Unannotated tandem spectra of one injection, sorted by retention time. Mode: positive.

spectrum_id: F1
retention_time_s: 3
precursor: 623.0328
m/z	Relative intensity
287.9462	5
289.9428	7
331.9544	13
351.9597	10
353.9517	6
393.9703	25
395.9637	5
413.9750	16
415.9735	15
455.9877	21
457.9823	7
475.9936	27
477.9895	44
478.9730	5
540.0052	100
541.0074	12
558.0150	39
623.0317	88

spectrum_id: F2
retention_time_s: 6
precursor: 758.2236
m/z	Relative intensity
149.0437	20
167.0573	47
225.0413	28
239.0936	62
281.0523	11
285.0051	11
299.0604	100
300.0551	36
301.0571	23
344.9741	13
355.0703	36
357.0695	11
359.0286	92
360.0224	18
415.0403	31
429.0895	17
433.0511	11
503.1108	18

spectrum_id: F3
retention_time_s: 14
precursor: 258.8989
m/z	Relative intensity
98.9858	13
104.1020	34
105.1138	7
122.9211	9
124.9374	9
124.9983	63
126.0018	6
184.0168	10
184.0728	100
185.0686	9
191.0785	32
198.9698	24
199.9591	6
214.0087	6
216.9842	5
240.0825	6

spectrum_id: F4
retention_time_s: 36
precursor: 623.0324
m/z	Relative intensity
287.9450	6
289.9433	7
331.9533	13
351.9586	11
353.9558	5
393.9698	27
395.9666	6
413.9777	16
415.9730	14
455.9854	23
457.9818	8
475.9930	24
477.9879	39
478.9842	7
540.0054	99
541.0099	13
558.0165	40
623.0325	100

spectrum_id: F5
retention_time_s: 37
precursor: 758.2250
m/z	Relative intensity
167.0549	72
225.0428	35
226.0430	13
239.0952	60
285.0126	18
299.0620	100
300.0590	26
301.0583	17
341.0174	20
344.9622	16
355.0551	30
359.0258	45
361.0276	17
415.0358	28
416.0323	15
417.0373	12
429.0901	22
503.1025	15

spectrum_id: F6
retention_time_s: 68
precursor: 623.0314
m/z	Relative intensity
289.9411	9
290.9269	6
329.9582	5
331.9521	13
351.9586	9
353.9534	5
393.9694	24
413.9770	16
415.9749	14
455.9879	22
457.9842	7
475.9925	25
477.9894	43
478.9807	5
540.0053	100
541.0079	12
558.0191	36
623.0333	99

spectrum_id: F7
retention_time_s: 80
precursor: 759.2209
m/z	Relative intensity
167.0561	46
225.0400	31
239.0595	11
239.0925	45
240.0950	11
299.0544	100
300.0616	27
301.0486	22
344.9754	13
355.0498	19
355.0693	20
356.0664	13
359.0290	46
360.0308	27
361.0315	17
415.0352	23
429.0940	18
504.1115	12

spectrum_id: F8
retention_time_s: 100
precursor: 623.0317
m/z	Relative intensity
125.9916	5
269.9350	5
289.9429	6
331.9547	14
351.9581	8
353.9529	5
393.9702	23
413.9767	14
415.9705	13
455.9879	18
457.9822	7
475.9930	23
477.9892	42
478.9871	5
540.0063	100
541.0108	11
558.0164	31
623.0322	90

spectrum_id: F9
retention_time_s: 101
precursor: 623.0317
m/z	Relative intensity
269.9374	5
287.9483	6
289.9415	7
331.9533	13
333.9502	5
351.9593	9
393.9709	25
413.9741	14
415.9735	16
455.9866	19
457.9860	6
475.9940	22
477.9906	38
478.9859	5
540.0063	100
541.0090	12
558.0173	35
623.0306	88

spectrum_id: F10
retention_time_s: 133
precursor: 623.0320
m/z	Relative intensity
289.9459	8
291.9370	6
311.9479	5
329.9576	5
331.9514	12
351.9583	10
393.9709	25
413.9719	13
415.9732	15
455.9852	20
457.9846	7
475.9957	23
477.9901	40
478.9909	5
540.0042	100
541.0095	14
558.0160	33
623.0322	95

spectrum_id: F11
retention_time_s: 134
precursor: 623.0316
m/z	Relative intensity
269.9393	5
287.9496	5
289.9409	7
291.9370	5
331.9510	13
351.9584	8
353.9504	5
393.9693	22
413.9761	16
415.9701	16
455.9860	20
457.9862	6
475.9926	24
477.9898	40
540.0052	100
541.0085	11
558.0192	34
623.0305	93

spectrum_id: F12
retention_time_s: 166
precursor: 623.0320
m/z	Relative intensity
287.9469	6
289.9418	7
290.9271	5
331.9525	12
351.9594	10
353.9550	6
393.9693	22
413.9769	15
415.9708	13
455.9879	19
457.9802	8
475.9923	23
477.9885	45
478.9923	5
540.0061	100
541.0078	11
558.0164	34
623.0308	88

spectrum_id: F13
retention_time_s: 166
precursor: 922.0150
m/z	Relative intensity
301.0061	1
301.0703	12
302.0384	1
302.0853	2
303.0670	1
305.1168	1
472.9375	1
545.4323	1
622.0350	1
678.0001	2
678.9869	1
790.0073	3
815.6928	1
922.0156	100

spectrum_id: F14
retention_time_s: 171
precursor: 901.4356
m/z	Relative intensity
167.1146	8
411.1820	6
461.1680	9
461.2083	8
472.1439	5
509.2434	5
558.2411	29
559.2515	9
570.4835	5
601.9084	5
623.9266	5
655.1408	7
655.2971	100
656.1439	5
656.2975	19
657.2608	5
657.3151	12
659.0786	5

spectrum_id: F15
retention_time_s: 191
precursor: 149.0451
m/z	Relative intensity
98.9813	47
102.9572	44
133.0128	100

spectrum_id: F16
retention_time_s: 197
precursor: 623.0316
m/z	Relative intensity
269.9354	6
287.9483	5
289.9417	7
331.9542	10
351.9582	10
353.9558	6
393.9689	23
413.9771	14
415.9722	14
455.9864	21
457.9778	7
475.9929	23
477.9880	41
478.9832	6
540.0070	100
541.0076	12
558.0161	36
623.0318	87

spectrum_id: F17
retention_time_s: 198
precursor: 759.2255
m/z	Relative intensity
149.0451	19
167.0557	57
169.0996	14
223.0584	17
225.0449	31
239.0952	63
240.0975	12
281.0545	14
299.0617	100
300.0614	24
301.0615	14
355.0690	32
359.0280	37
360.0329	18
361.0247	20
415.0294	27
429.0832	13
430.0949	12

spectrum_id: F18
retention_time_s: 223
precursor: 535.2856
m/z	Relative intensity
125.9973	6
126.0243	5
128.0693	7
148.0020	6
154.0831	7
157.0998	5
161.1348	6
199.1501	9
210.1330	6
217.1638	7
220.1391	6
236.0842	6
266.0887	5
355.1512	5
410.2282	12
410.2639	35
411.2628	12
535.2814	100

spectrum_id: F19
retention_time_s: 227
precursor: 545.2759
m/z	Relative intensity
126.0187	11
208.0707	10
218.0476	11
236.0574	29
239.1761	15
267.1685	10
273.1811	24
321.2081	10
339.2232	10
393.2817	20
411.2902	32
429.2998	35
447.3087	100
448.3096	29
465.3157	77
466.3215	30
474.2154	16
492.2355	16

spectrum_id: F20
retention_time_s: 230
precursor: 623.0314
m/z	Relative intensity
287.9501	5
289.9401	7
290.9250	5
331.9508	12
351.9590	9
353.9525	6
373.9653	6
393.9694	25
413.9785	18
415.9713	16
455.9876	23
457.9838	6
475.9934	28
477.9894	41
540.0065	100
541.0095	14
558.0195	31
623.0314	91

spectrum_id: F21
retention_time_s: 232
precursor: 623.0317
m/z	Relative intensity
287.9466	5
289.9439	7
331.9521	11
351.9601	9
353.9555	6
393.9685	22
395.9651	4
413.9752	15
415.9738	14
455.9860	18
457.9827	7
475.9926	22
477.9886	41
478.9758	4
540.0059	96
541.0093	13
558.0154	33
623.0301	100

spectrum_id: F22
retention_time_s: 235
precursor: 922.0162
m/z	Relative intensity
127.0426	1
136.0564	1
371.2191	1
409.2325	1
438.9322	1
485.5449	1
490.2032	1
525.2275	1
554.2473	1
560.2162	1
560.2688	2
561.2715	1
644.0429	1
655.3333	1
677.9829	1
789.9650	3
796.4834	1
922.0148	100

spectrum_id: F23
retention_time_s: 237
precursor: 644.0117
m/z	Relative intensity
126.0196	5
256.0963	7
376.2231	5
541.3175	6
554.2488	19
567.2314	12
572.2568	9
585.2253	14
602.0242	8
603.2592	19
604.2640	11
619.2563	5
621.1192	7
621.2611	100
622.0466	6
622.2573	28
623.2541	10
644.0072	14

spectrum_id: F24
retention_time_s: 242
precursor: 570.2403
m/z	Relative intensity
148.0014	12
183.1134	7
213.1634	8
214.1627	7
243.1245	15
397.3086	7
480.2526	8
489.3198	25
491.3333	10
518.2322	8
518.2625	8
534.2025	12
536.2637	8
552.2370	10
554.2597	8
567.3590	9
568.3574	8
570.2319	100

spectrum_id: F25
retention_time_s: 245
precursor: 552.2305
m/z	Relative intensity
148.0016	9
199.9886	3
217.9994	2
224.0488	2
253.1969	2
307.2415	2
335.2213	2
415.3119	3
478.2718	2
487.2808	2
496.2767	2
500.2389	5
518.2538	6
534.1761	3
534.2145	4
536.2567	2
550.2025	3
552.2273	100

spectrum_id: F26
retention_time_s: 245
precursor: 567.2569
m/z	Relative intensity
395.2895	3
413.2915	6
414.3054	4
431.3156	9
432.3236	4
451.2754	4
469.2967	13
470.2938	3
471.3080	5
487.3005	100
488.3069	34
489.1770	3
489.2354	7
489.3180	89
490.3154	17
550.1879	8
551.1861	4
552.2214	9

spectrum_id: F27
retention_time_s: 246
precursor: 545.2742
m/z	Relative intensity
109.1008	7
145.1033	6
159.1177	5
237.1727	6
251.1790	16
259.1669	6
269.1905	13
271.2030	5
287.1993	31
377.2795	11
395.2923	45
396.2979	8
413.3023	93
414.3072	17
431.3122	100
432.3169	22
449.3257	8
465.3198	8

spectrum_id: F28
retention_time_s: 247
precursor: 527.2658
m/z	Relative intensity
159.0813	7
173.0938	15
175.1141	9
249.1592	9
267.1736	14
269.1879	13
285.1836	37
287.1983	18
303.1915	43
304.2018	10
317.2122	15
321.2003	12
393.2782	19
411.2852	22
429.2976	100
430.3000	22
447.3071	24
448.3106	11

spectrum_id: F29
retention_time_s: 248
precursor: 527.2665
m/z	Relative intensity
109.1004	19
173.0963	20
239.1831	15
249.1648	17
267.1726	24
285.1827	43
287.1970	24
303.1946	57
317.2115	24
321.2020	23
393.2769	17
395.2884	26
411.2908	39
413.3037	51
429.3007	100
430.2968	27
431.3018	36
447.3085	25

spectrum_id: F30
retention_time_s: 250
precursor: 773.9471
m/z	Relative intensity
201.1626	1
224.0581	1
255.2107	1
337.2513	3
462.2657	17
463.2689	5
464.2656	1
480.2759	100
481.2798	29
482.2779	8
483.2794	2
498.2863	15
499.2906	4
500.2860	1
516.2969	7
517.3017	2

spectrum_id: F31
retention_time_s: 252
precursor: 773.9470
m/z	Relative intensity
201.1627	1
224.0571	1
337.2499	2
462.2664	7
463.2676	2
480.2762	100
481.2792	30
482.2766	8
483.2781	2
498.2863	12
499.2899	3
500.2874	1
516.2960	5
517.3016	2

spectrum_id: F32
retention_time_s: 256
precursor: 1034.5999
m/z	Relative intensity
201.1640	1
337.2504	2
462.2656	8
463.2710	3
480.2762	100
481.2795	32
482.2772	10
483.2782	2
498.2864	14
499.2896	5
500.2888	1
516.2973	7
517.2997	2

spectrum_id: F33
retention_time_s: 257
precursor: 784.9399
m/z	Relative intensity
201.1614	2
224.0606	2
337.2544	3
462.2686	11
463.2766	4
480.2770	100
481.2805	33
482.2799	10
498.2852	11
499.2846	4
502.2582	9
503.2677	4
516.2960	4
520.2651	21
521.2732	6
538.2801	57
539.2846	20
540.2793	7

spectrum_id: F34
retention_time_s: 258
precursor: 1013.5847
m/z	Relative intensity
126.0219	2
255.2090	1
309.2545	1
337.2551	2
338.2550	2
355.2604	1
462.2674	9
463.2701	2
480.2764	100
481.2793	28
482.2766	7
483.2773	1
498.2881	15
499.2907	4
500.2880	1
516.2993	3

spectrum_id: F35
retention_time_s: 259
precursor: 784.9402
m/z	Relative intensity
337.2550	4
397.3076	4
415.3186	22
416.3160	6
433.3311	10
462.2634	13
463.2697	5
480.2756	100
481.2733	35
482.2779	11
498.2879	14
499.2921	4
502.2607	6
516.2922	5
520.2706	20
521.2748	5
538.2808	37
539.2838	11

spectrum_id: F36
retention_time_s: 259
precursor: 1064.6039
m/z	Relative intensity
397.3093	15
398.3119	5
415.3178	100
416.3226	29
433.3296	58
434.3330	17
451.3430	5
462.2668	7
469.3497	49
470.3552	13
480.2759	46
481.2796	14
491.3312	6
495.2750	11
498.2877	10
513.2869	11
516.2974	7
549.3085	6

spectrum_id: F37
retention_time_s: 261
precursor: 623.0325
m/z	Relative intensity
269.9361	4
289.9418	5
331.9528	10
351.9589	7
353.9549	4
393.9704	20
413.9751	14
415.9723	12
455.9866	16
457.9819	5
475.9944	22
477.9894	38
478.9869	5
540.0056	93
541.0102	11
558.0174	33
559.0193	4
623.0318	100

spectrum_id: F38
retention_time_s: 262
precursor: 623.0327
m/z	Relative intensity
269.9379	5
289.9421	8
329.9563	5
331.9528	11
351.9608	9
373.9632	5
393.9702	25
413.9757	15
415.9719	16
455.9871	19
457.9841	7
475.9940	23
477.9896	38
478.9841	6
540.0064	100
541.0073	11
558.0165	32
623.0307	90

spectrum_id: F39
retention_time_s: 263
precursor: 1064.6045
m/z	Relative intensity
397.3084	21
413.3059	7
415.3200	100
416.3228	32
433.3298	48
434.3314	14
462.2652	15
469.3501	37
470.3538	12
480.2770	47
481.2796	14
495.2766	21
496.2793	6
498.2826	8
513.2852	16
514.2880	6
516.3024	8
549.3028	6

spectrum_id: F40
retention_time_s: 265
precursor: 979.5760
m/z	Relative intensity
126.0223	3
201.1630	3
208.0671	3
288.1185	2
337.2454	2
339.2654	4
382.2068	2
462.2668	15
463.2715	5
464.1447	2
464.2813	100
465.2846	28
466.2800	9
467.2881	2
480.2824	2
482.2903	7
483.2978	3
500.2993	2

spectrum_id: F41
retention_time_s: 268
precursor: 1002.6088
m/z	Relative intensity
201.1635	1
208.0639	1
339.2666	2
464.2812	100
465.2843	33
466.2821	10
467.2837	2
482.2908	16
483.2944	5
484.2930	2
500.3009	4
501.3058	1
999.6040	2

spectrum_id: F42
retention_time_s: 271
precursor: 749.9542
m/z	Relative intensity
126.0217	1
201.1634	2
208.0638	2
215.1773	1
339.2666	4
340.2711	1
354.1737	1
464.2812	100
465.2852	29
466.2834	8
467.2836	2
482.2927	12
483.2958	4
484.2939	1
500.3062	2

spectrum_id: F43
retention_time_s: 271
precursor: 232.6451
m/z	Relative intensity
105.0669	13
107.0864	12
108.0113	14
109.1032	8
119.0857	10
126.0208	100
131.0858	8
133.1016	15
145.0987	17
147.1172	13
159.1164	17
161.1298	15
171.1171	7
173.1320	9
177.1248	7
187.1472	11
201.1644	8
213.1644	7

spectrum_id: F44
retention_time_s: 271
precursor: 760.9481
m/z	Relative intensity
148.0032	3
339.2651	4
464.2807	100
465.2843	32
466.2826	7
482.2930	14
483.2965	4
484.2915	2
486.2647	23
487.2642	7
488.2689	3
500.3075	3
504.2730	29
505.2777	8
506.2706	3
522.2845	61
523.2895	18
524.2898	5

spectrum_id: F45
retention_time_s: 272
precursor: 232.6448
m/z	Relative intensity
105.0675	16
107.0850	12
108.0110	18
109.1007	9
119.0856	14
126.0212	100
131.0829	9
133.1010	9
135.1154	14
145.0999	11
147.1160	28
159.1161	16
161.1339	29
173.1318	19
187.1447	15
197.1306	10
201.1651	20
213.1659	9

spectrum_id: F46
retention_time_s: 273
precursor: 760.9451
m/z	Relative intensity
201.1635	3
339.2682	4
464.2816	100
465.2846	27
466.2838	10
480.2770	3
482.2946	12
483.2950	4
486.2625	26
487.2687	7
488.2611	3
500.3040	3
504.2731	27
505.2762	8
506.2711	3
522.2842	61
523.2909	18
524.2886	5

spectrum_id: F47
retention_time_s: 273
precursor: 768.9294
m/z	Relative intensity
201.1638	2
208.0644	3
215.1813	3
321.2657	2
339.2674	5
464.2813	100
465.2841	29
466.2858	8
482.2898	8
483.3013	2
486.2618	6
500.3072	2
502.2328	6
503.2265	2
504.2407	3
504.2737	7
522.2874	20
523.2762	5

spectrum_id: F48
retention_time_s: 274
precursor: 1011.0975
m/z	Relative intensity
464.2820	100
465.2849	32
466.2794	10
480.2816	7
482.2925	38
483.2933	14
484.2955	4
486.2653	2
498.2867	3
500.3048	16
501.3070	5
504.2779	9
522.2868	85
523.2881	24
524.2900	9
999.6044	10
1000.6117	5
1001.6065	3

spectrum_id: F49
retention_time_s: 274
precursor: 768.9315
m/z	Relative intensity
189.1632	2
201.1632	4
208.0654	3
215.1786	3
288.1283	2
321.2545	3
339.2642	5
464.2822	100
465.2864	26
466.2810	8
482.2901	8
483.2943	3
486.2610	6
502.2276	7
504.2740	8
522.2854	18
523.2867	5
625.5038	2

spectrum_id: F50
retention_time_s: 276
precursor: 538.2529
m/z	Relative intensity
148.0054	1
149.9959	1
187.1493	1
201.1631	1
215.1803	2
390.1747	1
486.2095	1
491.3417	2
502.1389	2
502.2348	6
503.2232	2
518.2127	2
520.2373	18
521.1825	2
521.2349	6
522.2411	3
536.2203	1
538.2486	100

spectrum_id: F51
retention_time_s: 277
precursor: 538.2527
m/z	Relative intensity
129.0969	1
148.0099	2
201.1599	1
218.0146	1
271.2092	1
491.3358	1
502.1818	2
502.2262	8
503.2348	2
518.1567	1
518.2092	1
520.1453	1
520.2378	21
521.1719	2
521.2415	7
522.2476	3
536.2311	3
538.2510	100

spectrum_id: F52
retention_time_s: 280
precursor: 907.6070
m/z	Relative intensity
201.1652	5
203.1809	3
208.0663	9
322.2653	3
337.2433	4
339.2190	4
339.2654	5
354.2767	10
372.2887	11
464.1285	4
464.2794	100
465.2077	4
465.2877	33
466.2722	12
482.2235	4
482.2934	12
483.2866	6
504.2451	4

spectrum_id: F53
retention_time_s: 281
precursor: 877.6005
m/z	Relative intensity
126.0222	4
149.1362	3
161.1259	4
201.1694	9
208.0695	5
213.1342	4
288.1248	5
302.1372	4
339.2452	7
464.2322	34
464.2801	100
465.2886	42
466.2745	12
482.2939	8
486.2660	7
522.2301	5
522.2880	10
536.1310	4

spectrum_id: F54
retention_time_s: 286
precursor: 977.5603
m/z	Relative intensity
126.0232	4
208.0650	4
335.2346	5
339.2731	4
353.2524	13
354.2374	4
460.2551	8
464.2823	92
465.2339	6
465.2842	28
466.2892	6
478.2620	100
479.2652	24
480.2573	11
482.2922	15
483.2996	6
500.2419	12
501.2432	9

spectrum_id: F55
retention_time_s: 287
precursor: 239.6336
m/z	Relative intensity
95.0874	8
105.0716	11
107.0876	8
108.0111	19
109.1000	10
119.0847	10
126.0220	100
128.0113	7
133.1005	36
145.0998	11
161.0975	12
163.1157	9
173.0956	14
175.1098	7
187.1100	7
189.1637	10
197.1316	7
199.1377	11

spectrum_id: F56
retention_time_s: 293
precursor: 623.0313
m/z	Relative intensity
289.9435	7
290.9251	6
331.9510	13
351.9601	9
353.9567	7
373.9682	5
393.9687	24
395.9626	5
413.9763	15
415.9742	16
455.9880	23
457.9864	6
475.9908	25
477.9881	40
540.0063	100
541.0056	14
558.0175	37
623.0322	99

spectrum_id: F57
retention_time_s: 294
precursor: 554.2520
m/z	Relative intensity
145.0602	52
163.0261	14
201.1665	13
211.0737	13
246.1871	19
247.1696	17
255.2078	13
263.1465	14
304.1673	14
332.1667	31
425.2073	12
457.3219	28
475.2457	12
475.3378	100
476.3467	33
516.2141	13
534.2202	56
536.2275	15

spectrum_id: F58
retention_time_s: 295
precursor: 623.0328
m/z	Relative intensity
289.9427	7
290.9272	5
331.9528	12
351.9608	9
353.9554	6
393.9698	22
395.9690	6
413.9743	16
415.9734	15
455.9865	19
457.9878	6
475.9945	22
477.9906	40
478.9908	6
540.0047	100
541.0054	13
558.0156	31
623.0330	94

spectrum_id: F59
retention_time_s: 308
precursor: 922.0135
m/z	Relative intensity
140.0659	5
335.2205	2
414.2849	3
473.3246	15
474.2570	3
474.3262	3
474.8544	2
475.3398	2
497.2820	3
539.2651	2
542.2282	2
544.2740	4
545.2459	4
590.1866	2
602.2825	5
677.9977	2
789.9776	3
922.0180	100

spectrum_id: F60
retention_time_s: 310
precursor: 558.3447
m/z	Relative intensity
126.0231	10
133.0996	10
135.1147	10
161.1337	20
175.1398	11
184.0737	61
201.1607	21
236.0581	11
255.2149	10
283.2444	15
457.3261	11
502.2968	23
503.3055	14
522.2824	10
522.3301	35
523.3154	12
524.2425	10
556.2625	100

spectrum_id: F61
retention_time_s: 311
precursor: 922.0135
m/z	Relative intensity
96.0859	2
141.0710	2
392.2313	2
462.1969	2
462.2647	12
463.2690	4
484.2546	5
502.2566	10
520.2335	2
544.2686	14
545.2504	4
546.2753	3
556.2278	4
556.2714	4
560.2569	2
790.0060	3
865.2017	2
922.0104	100

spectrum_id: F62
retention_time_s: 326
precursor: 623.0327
m/z	Relative intensity
287.9485	4
289.9427	5
311.9462	5
331.9508	13
351.9560	11
353.9570	4
373.9697	6
393.9707	25
413.9745	14
415.9724	17
455.9870	20
457.9806	5
475.9875	21
477.9878	37
540.0051	90
541.0067	10
558.0134	29
623.0317	100

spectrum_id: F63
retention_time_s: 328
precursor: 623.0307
m/z	Relative intensity
287.9478	5
289.9436	8
291.9361	8
331.9520	11
351.9574	10
353.9528	7
393.9691	25
413.9751	18
415.9705	16
455.9840	18
457.9822	7
475.9928	22
477.9890	42
478.9793	6
540.0057	100
541.0099	12
558.0192	36
623.0310	100

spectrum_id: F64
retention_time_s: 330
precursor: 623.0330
m/z	Relative intensity
125.9919	5
287.9433	5
289.9396	7
331.9527	11
351.9604	8
373.9635	7
391.9791	5
393.9708	22
413.9771	11
415.9653	11
455.9849	18
457.9779	6
475.9928	21
477.9900	40
540.0051	100
541.0057	11
558.0164	29
623.0322	86

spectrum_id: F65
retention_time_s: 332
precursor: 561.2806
m/z	Relative intensity
142.9379	100
144.9348	5
148.0006	19
160.9408	7
175.1461	7
303.1107	6
380.1834	5
381.3088	6
439.3158	6
441.3186	8
441.3488	6
442.3426	5
459.3314	5
506.3102	8
526.2311	5
526.3116	6
528.3132	15
561.2805	12

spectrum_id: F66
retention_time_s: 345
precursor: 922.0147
m/z	Relative intensity
187.0847	4
544.2747	4
546.2664	3
648.1542	3
667.4897	3
725.5561	3
922.0134	100

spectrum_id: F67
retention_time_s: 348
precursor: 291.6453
m/z	Relative intensity
104.1081	47
112.9821	11
117.0727	6
124.9979	12
148.9912	7
149.0126	10
167.0265	11
181.0212	7
184.0726	100
190.9612	13
198.9582	7
216.9528	10
216.9805	37
228.9766	42
240.0970	11
244.0225	15
246.9897	10
258.0313	13

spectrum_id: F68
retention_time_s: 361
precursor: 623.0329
m/z	Relative intensity
125.9906	7
289.9422	10
290.9264	7
331.9510	18
351.9559	11
393.9699	26
395.9708	7
413.9749	20
415.9730	17
455.9879	22
457.9773	6
475.9930	21
477.9904	40
540.0057	100
541.0115	12
558.0159	34
559.0268	6
623.0354	93

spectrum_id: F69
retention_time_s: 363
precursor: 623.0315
m/z	Relative intensity
125.9923	6
204.9721	7
289.9422	9
331.9540	16
351.9590	10
353.9537	6
393.9725	31
395.9621	6
413.9772	17
415.9694	17
455.9857	22
457.9880	7
475.9922	26
477.9894	41
540.0037	96
541.0085	13
558.0153	29
623.0316	100

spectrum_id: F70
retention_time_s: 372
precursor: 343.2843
m/z	Relative intensity
98.0961	5
98.9875	5
106.0261	5
125.0002	20
163.0744	6
172.9534	5
173.1421	6
184.0723	100
197.0852	6
255.2184	15
256.2595	6
264.2650	68
265.2855	15
267.1229	5
295.3180	5
327.0761	10
341.2990	7

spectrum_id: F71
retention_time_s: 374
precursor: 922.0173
m/z	Relative intensity
104.1076	5
136.0827	7
184.9760	5
299.1595	5
299.9587	6
301.1215	6
302.1407	7
315.1504	5
542.4048	8
542.4816	7
666.4667	6
667.4655	7
725.5701	7
726.5544	8
790.0033	6
804.5358	5
864.5159	5
922.0101	100

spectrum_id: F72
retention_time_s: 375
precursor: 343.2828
m/z	Relative intensity
98.9894	6
101.0663	5
105.0338	11
123.0818	4
163.0692	8
178.8432	5
179.1483	5
184.0740	100
185.0773	14
217.9964	4
256.2521	5
264.2692	53
265.2698	6
303.2271	5
325.2119	5
327.0793	6
341.2494	6

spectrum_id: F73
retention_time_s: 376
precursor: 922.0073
m/z	Relative intensity
104.0934	50
171.1031	48
184.0681	62
205.0493	50
301.1344	58
324.9073	46
365.2051	52
520.5043	46
542.4929	75
560.2762	50
666.4672	100
666.4951	97
725.5519	77
726.5284	54
727.5722	55
790.0058	72

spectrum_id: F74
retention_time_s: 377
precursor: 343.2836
m/z	Relative intensity
107.0737	7
119.0894	5
159.1181	6
171.0554	5
180.1755	6
184.0727	100
185.0550	6
185.0747	8
203.1788	5
264.2679	43
265.2596	11
266.2768	5
327.0823	14
341.2040	10
341.3108	10

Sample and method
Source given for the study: animalia
Acquired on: maXis
Preparation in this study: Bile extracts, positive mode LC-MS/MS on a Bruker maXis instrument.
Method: positive mode LC-MS/MS, maXis
Material: bile
Data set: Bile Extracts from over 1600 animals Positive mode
